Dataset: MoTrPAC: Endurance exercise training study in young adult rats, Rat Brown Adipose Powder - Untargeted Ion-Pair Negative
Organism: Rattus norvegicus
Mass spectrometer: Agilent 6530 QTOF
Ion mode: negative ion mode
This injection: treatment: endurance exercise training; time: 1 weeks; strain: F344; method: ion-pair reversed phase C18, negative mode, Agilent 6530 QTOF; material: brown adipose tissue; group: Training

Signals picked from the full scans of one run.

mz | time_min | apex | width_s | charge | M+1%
124.008 | 4.25 | 2.7e3 | 14 | - | -
132.031 | 4.30 | 8.4e3 | 7 | 1 | 12
247.972 | 4.30 | 2.2e3 | 8 | - | -
287.050 | 4.31 | 1.0e4 | 7 | - | -
231.956 | 4.31 | 6.1e3 | 5 | - | -
436.053 | 4.31 | 5.8e3 | 6 | - | -
303.015 | 4.31 | 5.6e3 | 7 | - | -
200.973 | 4.31 | 3.1e3 | 9 | - | -
115.921 | 4.31 | 2.9e3 | 5 | - | -
244.963 | 4.31 | 2.8e3 | 7 | - | -
472.999 | 4.31 | 2.5e3 | 7 | 1 | 48
342.974 | 4.31 | 2.4e3 | 5 | - | -
317.981 | 4.33 | 7.9e3 | 7 | 1 | 30
320.988 | 4.33 | 5.7e3 | 5 | 1 | 27
442.070 | 4.33 | 2.8e3 | 6 | - | -
386.987 | 4.35 | 2.8e3 | 10 | - | -
266.947 | 4.38 | 1.2e4 | 7 | - | -
229.998 | 4.38 | 4.8e3 | 11 | - | -
322.041 | 4.38 | 2.5e3 | 5 | - | -
295.030 | 4.38 | 2.3e3 | 6 | - | -
335.050 | 4.40 | 8.6e3 | 6 | 1 | 17
300.953 | 4.40 | 2.8e3 | 10 | - | -
165.006 | 4.41 | 1.1e4 | 11 | - | -
197.032 | 4.41 | 1.0e4 | 9 | - | -
282.941 | 4.41 | 3.2e3 | 7 | - | -
166.012 | 4.41 | 3.2e3 | 9 | - | -
373.026 | 4.41 | 2.3e3 | 6 | - | -
364.967 | 4.43 | 3.2e3 | 9 | - | -
365.136 | 4.50 | 4.2e3 | 10 | - | -
423.003 | 4.50 | 2.5e3 | 4 | - | -
392.965 | 4.51 | 5.5e3 | 16 | - | -
349.940 | 4.51 | 2.4e3 | 17 | - | -
556.971 | 4.53 | 3.9e3 | 15 | - | -
687.914 | 4.53 | 2.3e3 | 13 | - | -
529.924 | 4.55 | 5.2e3 | 15 | - | -
474.969 | 4.55 | 5.0e3 | 16 | - | -
232.870 | 4.55 | 3.4e3 | 20 | - | -
400.979 | 4.55 | 2.6e3 | 16 | - | -
463.014 | 4.55 | 2.6e3 | 13 | - | -
373.991 | 4.55 | 2.3e3 | 16 | - | -
